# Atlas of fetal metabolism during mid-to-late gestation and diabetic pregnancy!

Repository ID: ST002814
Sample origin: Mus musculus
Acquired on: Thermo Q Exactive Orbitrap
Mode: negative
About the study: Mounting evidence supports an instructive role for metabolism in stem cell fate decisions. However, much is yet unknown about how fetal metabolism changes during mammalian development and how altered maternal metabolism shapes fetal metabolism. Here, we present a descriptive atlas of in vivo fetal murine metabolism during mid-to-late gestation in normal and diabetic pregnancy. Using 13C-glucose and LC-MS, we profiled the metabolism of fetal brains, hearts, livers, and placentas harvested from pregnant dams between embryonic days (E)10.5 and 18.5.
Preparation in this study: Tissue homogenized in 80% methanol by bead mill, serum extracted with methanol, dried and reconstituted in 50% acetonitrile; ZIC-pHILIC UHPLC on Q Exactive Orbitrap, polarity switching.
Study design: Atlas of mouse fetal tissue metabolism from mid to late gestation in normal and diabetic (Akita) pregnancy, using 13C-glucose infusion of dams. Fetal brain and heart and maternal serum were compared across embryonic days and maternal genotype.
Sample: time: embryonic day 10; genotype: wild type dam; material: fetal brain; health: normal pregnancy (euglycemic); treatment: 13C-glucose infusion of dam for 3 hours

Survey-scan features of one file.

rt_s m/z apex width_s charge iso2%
1111 154.946 2.3e4 65 - -
1111 334.894 1.8e4 196 - -
1111 83.993 1.0e4 294 - -
1115 352.894 1.5e4 231 - -
1115 300.916 1.3e4 269 - -
1115 146.965 1.2e4 90 - -
1115 272.922 1.1e4 104 - -
1118 162.959 3.5e4 161 - -
1118 260.923 1.6e4 238 - -
1118 147.029 1.0e4 243 - -
1122 246.929 7.2e4 289 - -
1122 312.901 2.3e4 207 - -
1122 300.904 1.5e4 279 - -
1126 224.915 2.3e4 150 - -
1126 264.908 1.2e4 165 - -
1126 258.891 1.1e4 203 - -
1129 182.898 7.9e4 43 - -
1129 184.894 2.6e4 86 - -
1129 276.901 2.1e4 272 - -
1129 181.958 1.4e4 279 - -
1133 376.860 3.1e4 296 - -
1133 158.943 3.0e4 246 - -
1133 206.937 2.0e4 286 - -
1133 288.886 1.7e4 196 - -
1133 248.927 1.2e4 283 - -
1136 78.958 1.8e4 360 - -
1136 182.981 1.7e4 101 - -
1140 234.944 3.0e4 280 - -
1140 320.890 1.4e4 221 - -
1140 189.958 1.4e4 289 - -
1140 247.930 9.7e3 189 - -
1144 294.911 3.7e4 283 - -
1144 306.897 2.3e4 286 - -
1144 94.982 1.3e4 72 - -
1144 436.825 1.3e4 133 - -
1144 256.916 1.2e4 265 - -
1147 354.878 5.1e4 296 - -
1147 224.947 1.4e4 286 - -
1151 154.946 2.4e4 103 - -
1151 136.961 1.5e4 235 - -
1151 325.184 1.4e4 235 - -
1154 118.950 2.5e4 300 - -
1154 123.945 2.0e4 18 - -
1154 118.008 1.3e4 309 - -
1158 258.948 1.3e4 273 - -
1162 182.991 8.0e4 50 - -
1165 184.935 2.2e4 39 - -
1165 91.030 1.3e4 386 - -
1172 183.028 8.1e4 83 - -
1183 123.945 2.3e4 14 - -
1183 105.935 2.1e4 18 - -
1183 143.914 2.0e4 18 - -
1183 192.919 1.8e4 276 - -
1183 377.982 9.7e3 210 - -
1187 184.989 2.6e4 50 - -
1190 178.975 2.9e4 280 - -
1190 182.927 1.1e4 29 - -
1194 183.030 9.0e4 39 - -
1194 182.937 8.3e4 86 - -
1194 185.028 3.0e4 89 - -
1194 95.004 1.6e4 93 - -
1194 165.942 1.5e4 279 - -
1197 184.932 2.7e4 29 - -
1197 184.986 1.9e4 50 - -
1197 94.969 1.6e4 50 - -
1201 182.935 7.9e4 21 - -
1201 255.918 1.8e4 286 - -
1201 296.882 1.7e4 294 - -
1201 174.966 1.1e4 96 - -
1204 176.941 3.3e4 279 - -
1204 182.979 1.7e4 277 - -
1208 182.897 7.8e4 21 - -
1215 182.956 5.6e4 158 - -
1215 96.959 1.3e4 325 - -
1219 194.951 1.2e5 283 - -
1219 251.947 3.2e4 282 - -
1222 272.929 1.1e4 201 - -
1222 208.953 1.1e4 269 - -
1226 182.899 7.2e4 46 - -
1229 117.039 1.1e4 305 - -
1233 252.943 3.0e4 276 - -
1243 254.919 1.6e5 293 - -
1243 154.959 6.7e4 279 - -
1243 134.984 6.6e4 287 - -
1243 154.971 4.3e4 272 - -
1243 94.955 1.3e4 39 - -
1243 156.948 1.1e4 262 - -
1247 182.930 2.9e4 28 - -
1251 173.969 1.7e4 272 - -
1251 95.004 1.7e4 64 - -
1254 182.956 5.7e4 21 - -
1254 182.939 5.0e4 21 - -
1254 123.945 2.5e4 25 - -
1254 316.882 1.2e4 274 - -
1257 142.962 2.3e4 283 - -
1257 184.951 1.9e4 92 - -
1257 234.926 9.7e3 251 - -
1257 492.860 9.6e3 215 - -
1261 312.909 2.2e4 243 - -
1265 182.991 6.9e4 32 - -
1265 328.887 1.7e4 258 - -
1268 292.916 2.2e4 236 - -
1268 234.932 2.1e4 296 - -
1268 76.990 1.7e4 294 - -
1272 160.964 2.6e4 280 - -
1272 184.931 2.2e4 45 - -
1272 198.949 2.1e4 269 - -
1272 212.962 1.0e4 236 - -
1275 182.988 6.9e4 28 - -
1275 133.017 2.0e4 312 - -
1275 194.964 1.8e4 269 - -
1279 182.936 8.3e4 94 - -
1279 168.960 6.0e4 254 - -
1279 184.933 2.7e4 88 - -
1279 254.930 2.1e4 265 - -
1279 276.926 1.9e4 236 - -
1279 94.969 1.4e4 67 - -
1279 174.966 9.8e3 84 - -
1279 447.995 9.7e3 285 - -
1282 120.971 1.8e5 373 - -
1282 372.876 2.5e4 282 - -
1282 288.070 1.4e4 250 - -
1293 238.948 1.9e4 272 - -
1293 268.920 1.5e4 261 - -
1293 133.984 1.0e4 175 - -
1296 183.031 6.2e4 39 - -
1296 243.980 3.3e4 366 - -
1296 232.949 2.6e4 262 - -
1307 182.898 8.3e4 98 - -
1307 182.955 5.2e4 80 - -
1307 232.936 1.4e4 282 - -
1307 152.926 1.3e4 272 - -
1310 183.028 7.8e4 39 - -
1310 182.895 4.9e4 39 - -
1310 272.916 2.1e4 207 - -
1310 370.892 1.4e4 262 - -
1310 290.927 1.2e4 240 - -
1310 95.016 1.0e4 204 - -
1321 354.903 1.1e4 253 - -
1328 75.993 1.6e4 287 - -
1328 182.999 1.5e4 21 - -
1328 174.973 1.2e4 265 - -
1331 212.950 3.0e4 254 - -
1331 394.859 1.5e4 269 - -
1331 245.977 1.1e4 336 - -
1331 122.035 1.0e4 45 - -
1334 192.975 2.5e4 272 - -
1334 228.927 1.8e4 136 - -
1334 126.030 1.0e4 342 - -
1338 125.034 1.8e4 118 - -
1338 136.050 1.8e4 111 - -
1338 348.861 1.6e4 236 - -
1341 114.950 5.5e4 279 - -
1341 176.935 3.0e4 167 - -
1341 184.894 2.4e4 38 - -
1345 152.982 4.1e4 254 - -
1345 350.894 1.6e4 250 - -
1348 158.975 2.9e4 283 - -
1348 134.981 1.1e4 222 - -
1348 182.927 9.6e3 14 - -
1352 184.989 2.4e4 34 - -
1352 184.934 2.1e4 31 - -
1352 174.940 1.7e4 236 - -
1355 74.992 9.4e4 308 - -
1359 156.942 2.3e5 283 - -
1359 140.964 1.7e5 283 1 -
1359 180.957 1.1e5 286 - -
1359 182.935 7.7e4 14 - -
1359 134.960 6.7e4 286 - -
1359 148.961 5.7e4 214 - -
1359 132.983 3.7e4 240 - -
1359 188.953 3.7e4 243 - -
1359 268.071 3.4e4 235 - -
1359 214.933 3.1e4 254 - -
1359 256.890 2.9e4 243 - -
1359 190.918 2.8e4 222 - -
1359 172.976 2.8e4 247 - -
1359 83.024 1.9e4 66 - -
1359 112.935 1.9e4 153 - -
1359 168.948 1.5e4 196 - -
1359 346.876 1.4e4 269 - -
1359 240.022 1.1e4 182 - -
1362 222.914 1.2e5 283 - -
1362 179.055 4.6e4 163 - -
1362 106.040 3.6e4 121 - -
1362 109.039 3.5e4 66 - -
1362 262.907 3.0e4 275 - -
1362 74.023 3.0e4 343 - -
1362 305.994 1.7e4 246 - -
1362 152.970 1.5e4 250 - -
1362 150.937 1.5e4 261 - -
1362 284.048 1.2e4 229 - -
1362 114.018 1.2e4 375 - -
1362 134.035 1.2e4 45 - -
1362 266.038 1.1e4 211 - -
1362 304.920 1.1e4 94 - -
1362 148.050 1.0e4 108 - -
1365 183.028 9.8e4 37 - -
1365 184.951 1.9e4 114 - -
1365 290.016 1.6e4 235 - -
